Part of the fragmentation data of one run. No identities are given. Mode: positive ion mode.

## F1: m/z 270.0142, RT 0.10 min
abundant, 33-100%: 73.047, 91.058, 224.169

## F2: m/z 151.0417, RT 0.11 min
abundant, 33-100%: 67.055, 69.045, 69.058, 75.044, 81.071, 82.053, 93.037, 95.050, 95.086, 100.936, 105.070, 109.065, 109.102, 151.042

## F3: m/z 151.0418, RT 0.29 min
abundant, 33-100%: 67.055, 69.058, 75.044, 81.070, 93.054, 95.086, 100.936, 109.065, 109.101, 133.064, 151.041
less abundant, 8-33%: 123.117

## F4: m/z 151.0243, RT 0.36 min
abundant, 33-100%: 67.055, 81.070, 95.086, 105.070, 107.087, 109.065, 109.102, 117.966, 123.081, 123.117, 151.024

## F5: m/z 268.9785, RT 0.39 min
abundant, 33-100%: 268.978
low abundance, 0-8%: 53.068, 192.877, 267.000

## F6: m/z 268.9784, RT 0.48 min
abundant, 33-100%: 268.978
low abundance, 0-8%: 67.042, 84.901, 122.844, 220.188, 245.885, 266.999

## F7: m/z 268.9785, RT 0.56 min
abundant, 33-100%: 268.978
low abundance, 0-8%: 70.905, 81.070, 179.882, 220.187, 267.000

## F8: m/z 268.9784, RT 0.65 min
abundant, 33-100%: 268.978
low abundance, 0-8%: 65.602, 67.544, 74.505, 78.242, 89.417, 169.877, 223.315

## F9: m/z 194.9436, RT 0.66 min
abundant, 33-100%: 194.943
less abundant, 8-33%: 138.066, 166.946, 171.996
low abundance, 0-8%: 51.953, 93.070, 95.050, 95.086, 121.101, 167.069, 176.933, 184.957

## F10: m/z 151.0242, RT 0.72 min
abundant, 33-100%: 67.055, 81.071, 95.050, 95.086, 109.102, 123.081, 151.023
less abundant, 8-33%: 79.055, 91.055, 105.070, 107.086, 109.065, 131.953, 133.101

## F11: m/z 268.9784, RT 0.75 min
abundant, 33-100%: 268.978
low abundance, 0-8%: 57.070, 70.066, 95.086, 171.882

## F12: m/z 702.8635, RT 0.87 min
abundant, 33-100%: 90.977, 158.964, 226.951
low abundance, 0-8%: 362.926

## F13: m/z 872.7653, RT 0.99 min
abundant, 33-100%: 107.967, 277.922
less abundant, 8-33%: 192.944, 362.899
low abundance, 0-8%: 447.875

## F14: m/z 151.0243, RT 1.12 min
abundant, 33-100%: 73.047, 91.058
less abundant, 8-33%: 151.024
low abundance, 0-8%: 95.086

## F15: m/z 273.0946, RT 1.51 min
abundant, 33-100%: 273.095
less abundant, 8-33%: 86.097, 141.052
low abundance, 0-8%: 72.081, 143.117, 250.201

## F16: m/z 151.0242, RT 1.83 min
abundant, 33-100%: 73.047, 81.070, 91.058, 95.086, 105.070, 109.065, 109.101, 123.080, 128.019, 151.024
less abundant, 8-33%: 89.965, 94.012

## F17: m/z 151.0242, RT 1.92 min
abundant, 33-100%: 73.047, 81.071, 91.058, 95.086, 105.070, 109.065, 109.101, 123.081, 133.101, 151.024
less abundant, 8-33%: 67.055, 79.054, 95.050, 117.966

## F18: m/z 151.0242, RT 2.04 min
abundant, 33-100%: 73.047, 81.070, 109.065, 123.081, 151.024
less abundant, 8-33%: 79.055, 81.946, 91.058, 95.049, 95.086, 105.070, 107.086, 109.101, 128.019

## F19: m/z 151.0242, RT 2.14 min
abundant, 33-100%: 95.086, 109.065, 123.081, 128.019, 151.024
less abundant, 8-33%: 67.055, 81.070, 90.930, 91.058, 95.050, 109.101, 117.966, 123.044, 124.039

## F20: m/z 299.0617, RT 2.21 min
abundant, 33-100%: 299.062
less abundant, 8-33%: 86.097, 283.030, 285.027
low abundance, 0-8%: 70.066, 73.047, 81.948, 91.058, 137.082

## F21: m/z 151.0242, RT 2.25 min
abundant, 33-100%: 81.070, 91.058, 95.049, 95.086, 107.086, 109.065, 109.101, 151.024
less abundant, 8-33%: 67.055, 93.037, 105.070, 117.966, 128.019

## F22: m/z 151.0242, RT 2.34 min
abundant, 33-100%: 81.070, 95.086, 109.065, 123.080, 151.024
less abundant, 8-33%: 73.047, 81.034, 91.058, 93.070, 105.070, 109.101, 117.966, 123.117, 128.019

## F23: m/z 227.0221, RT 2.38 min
abundant, 33-100%: 86.097, 227.022
less abundant, 8-33%: 69.070, 216.890
low abundance, 0-8%: 70.066

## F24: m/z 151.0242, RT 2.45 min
abundant, 33-100%: 73.047, 95.086, 105.070, 109.065, 109.102, 123.080, 151.024
less abundant, 8-33%: 67.055, 81.070, 91.058, 93.070, 95.049, 107.086, 132.913

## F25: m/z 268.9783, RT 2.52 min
abundant, 33-100%: 268.978
low abundance, 0-8%: 70.066, 84.081, 86.097, 88.981, 129.102, 136.075, 234.906, 254.962

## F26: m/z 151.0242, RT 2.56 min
abundant, 33-100%: 81.070, 93.070, 95.086, 105.070, 109.065, 109.101, 123.080, 151.024
less abundant, 8-33%: 74.932, 79.055, 91.058, 128.020, 140.982

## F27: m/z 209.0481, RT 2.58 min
abundant, 33-100%: 196.054, 203.938, 209.047
less abundant, 8-33%: 73.047, 91.058, 185.927, 186.937, 191.075, 192.981, 193.017, 194.997, 207.033
low abundance, 0-8%: 78.025, 195.050

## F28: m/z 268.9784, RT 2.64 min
abundant, 33-100%: 268.978
less abundant, 8-33%: 115.087
low abundance, 0-8%: 70.066, 72.081, 129.102, 194.211, 224.240

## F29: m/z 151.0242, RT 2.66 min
abundant, 33-100%: 67.055, 81.070, 95.086, 105.070, 109.065, 123.080, 151.024
less abundant, 8-33%: 61.015, 93.070, 110.103

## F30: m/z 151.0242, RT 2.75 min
abundant, 33-100%: 67.055, 81.070, 91.054, 95.085, 105.070, 109.065, 123.080, 151.024
less abundant, 8-33%: 81.034, 117.966, 128.019, 128.089

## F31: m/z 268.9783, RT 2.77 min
abundant, 33-100%: 268.978
less abundant, 8-33%: 218.944
low abundance, 0-8%: 70.065, 75.875, 84.082, 86.097, 115.086, 129.102

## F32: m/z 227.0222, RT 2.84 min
abundant, 33-100%: 70.066, 86.097, 227.021
less abundant, 8-33%: 69.070, 130.087

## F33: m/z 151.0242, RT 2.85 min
abundant, 33-100%: 109.065, 123.080, 151.024
less abundant, 8-33%: 68.983, 81.070, 86.095, 95.050, 95.086, 105.070, 107.086

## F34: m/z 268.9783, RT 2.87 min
abundant, 33-100%: 268.978
low abundance, 0-8%: 55.055, 86.097, 120.081, 202.037

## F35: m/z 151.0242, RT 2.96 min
abundant, 33-100%: 81.070, 95.086, 109.065, 123.081, 151.025
less abundant, 8-33%: 67.055, 79.055, 81.946, 88.945, 91.058, 95.049, 105.071, 109.102, 117.966

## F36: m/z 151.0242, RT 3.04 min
abundant, 33-100%: 81.070, 95.086, 105.070, 109.065, 109.101, 123.081, 151.024
less abundant, 8-33%: 67.055, 79.055, 93.070, 94.107, 107.086, 123.117, 128.019

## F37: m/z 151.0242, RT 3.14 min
abundant, 33-100%: 81.070, 95.086, 109.065, 109.102, 123.081, 151.024
less abundant, 8-33%: 59.952, 67.055, 87.026, 91.058, 95.050, 105.071, 107.952, 117.966

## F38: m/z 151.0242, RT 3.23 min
abundant, 33-100%: 81.070, 95.050, 95.086, 109.065, 123.081, 128.020, 151.025
less abundant, 8-33%: 67.055, 93.071, 105.071, 107.086, 109.101, 117.966, 133.101

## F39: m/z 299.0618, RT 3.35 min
abundant, 33-100%: 299.062
less abundant, 8-33%: 70.066, 72.081, 86.097, 120.081, 283.029, 285.028
low abundance, 0-8%: 84.081, 129.102, 133.822, 145.104, 152.091, 293.158

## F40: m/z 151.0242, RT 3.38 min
abundant, 33-100%: 67.055, 81.070, 95.086, 105.070, 109.065, 109.101, 123.081, 151.024
less abundant, 8-33%: 100.024, 107.086

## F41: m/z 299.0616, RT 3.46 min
abundant, 33-100%: 299.062
less abundant, 8-33%: 70.066, 72.081, 86.097, 91.058, 283.030, 285.027
low abundance, 0-8%: 73.047, 266.999, 281.050

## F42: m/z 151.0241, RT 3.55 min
abundant, 33-100%: 67.055, 81.070, 95.086, 105.070, 109.065, 151.024
less abundant, 8-33%: 65.020, 87.027, 91.055, 93.070, 109.102, 123.080, 128.019, 130.072

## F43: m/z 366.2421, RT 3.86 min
abundant, 33-100%: 75.027, 163.090
less abundant, 8-33%: 74.097, 92.053, 275.142
low abundance, 0-8%: 125.071, 146.063

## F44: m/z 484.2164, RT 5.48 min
abundant, 33-100%: 484.216
less abundant, 8-33%: 199.084, 236.137, 308.121
low abundance, 0-8%: 165.099, 192.110, 210.121, 220.142, 297.084, 314.111, 324.094, 337.149, 365.143, 466.207

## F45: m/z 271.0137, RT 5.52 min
abundant, 33-100%: 67.055, 82.078
less abundant, 8-33%: 118.943, 130.086, 136.953, 243.017
low abundance, 0-8%: 55.935, 70.066, 81.070, 90.948, 227.995

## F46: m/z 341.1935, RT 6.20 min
abundant, 33-100%: 341.193
less abundant, 8-33%: 91.058
low abundance, 0-8%: 73.047, 81.070, 93.070, 95.086, 109.101, 137.095, 166.087, 191.821, 219.033, 219.057, 269.135, 323.181

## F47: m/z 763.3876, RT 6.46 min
abundant, 33-100%: 247.131, 393.188
less abundant, 8-33%: 70.066, 86.097, 217.837, 217.863
low abundance, 0-8%: 72.082, 120.081, 165.818, 166.961, 169.018, 279.155, 303.341

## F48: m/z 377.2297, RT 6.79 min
abundant, 33-100%: 377.231
less abundant, 8-33%: 74.097
low abundance, 0-8%: 75.101, 95.086, 104.863, 303.328

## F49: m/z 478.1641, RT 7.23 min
abundant, 33-100%: 227.118, 255.113, 297.123, 315.134
less abundant, 8-33%: 217.867, 269.129, 287.139
low abundance, 0-8%: 74.097, 146.809, 241.134

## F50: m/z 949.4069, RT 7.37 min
abundant, 33-100%: 639.276, 786.342, 949.406
less abundant, 8-33%: 333.153, 361.150, 379.159, 448.184, 476.212, 593.269, 740.336
low abundance, 0-8%: 70.066, 398.133, 545.202, 611.245

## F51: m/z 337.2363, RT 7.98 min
abundant, 33-100%: 125.096, 337.236
less abundant, 8-33%: 81.071, 85.065, 95.086, 99.081, 101.060, 105.070, 111.081, 119.086, 201.164, 203.143, 217.159, 301.217

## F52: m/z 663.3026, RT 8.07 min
abundant, 33-100%: 508.208
less abundant, 8-33%: 430.173, 458.170, 490.195
low abundance, 0-8%: 55.019, 107.923, 224.242, 384.169, 385.148, 412.165, 417.164, 440.157, 472.185

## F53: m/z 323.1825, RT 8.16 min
abundant, 33-100%: 323.182
less abundant, 8-33%: 81.071, 95.086, 140.071, 155.094
low abundance, 0-8%: 67.055, 69.071, 74.097, 85.066, 93.070, 109.101, 121.102, 224.255, 305.170

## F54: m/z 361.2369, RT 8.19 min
abundant, 33-100%: 125.096, 179.107, 231.138, 361.235
less abundant, 8-33%: 69.070, 81.070, 85.065, 95.086, 99.081, 111.081, 121.101, 149.096, 219.264, 229.122

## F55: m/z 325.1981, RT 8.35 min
abundant, 33-100%: 325.199
less abundant, 8-33%: 81.070, 95.086, 307.157, 307.190
low abundance, 0-8%: 69.071, 93.070, 95.050, 99.045, 107.086, 109.102, 135.117, 149.096, 289.179

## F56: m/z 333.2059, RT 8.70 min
abundant, 33-100%: 67.055, 71.050, 81.070, 95.086, 107.086, 121.101, 123.081, 137.096, 138.104, 149.096, 151.112, 191.143, 220.146, 333.203

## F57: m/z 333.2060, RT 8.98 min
abundant, 33-100%: 81.071, 107.086, 121.101, 123.081, 133.101, 137.096, 138.104, 149.096, 151.112, 220.146, 333.202
less abundant, 8-33%: 71.050, 163.112, 191.144

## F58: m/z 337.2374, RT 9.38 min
abundant, 33-100%: 337.236
less abundant, 8-33%: 81.070, 93.070, 95.086, 99.044, 107.086, 109.065, 109.102, 121.101, 135.117, 147.118, 151.113, 159.117, 173.133

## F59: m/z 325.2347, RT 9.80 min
abundant, 33-100%: 325.235
less abundant, 8-33%: 81.070
low abundance, 0-8%: 62.088, 69.070, 74.097, 93.071, 95.086, 107.086, 109.102, 121.101, 219.900, 219.923, 291.731, 307.160

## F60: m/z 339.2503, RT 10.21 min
abundant, 33-100%: 339.251
less abundant, 8-33%: 93.070, 165.127, 219.007, 219.032
low abundance, 0-8%: 51.048, 81.070, 83.086, 303.346, 321.230

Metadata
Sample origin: Mastigocladus laminosus SAG 4.840
MS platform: Q Exactive HF
Preparation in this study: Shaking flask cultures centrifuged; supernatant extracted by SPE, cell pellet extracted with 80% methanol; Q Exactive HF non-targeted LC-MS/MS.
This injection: material: culture supernatant; extract: solid phase extraction; setting: shaking flask culture
Data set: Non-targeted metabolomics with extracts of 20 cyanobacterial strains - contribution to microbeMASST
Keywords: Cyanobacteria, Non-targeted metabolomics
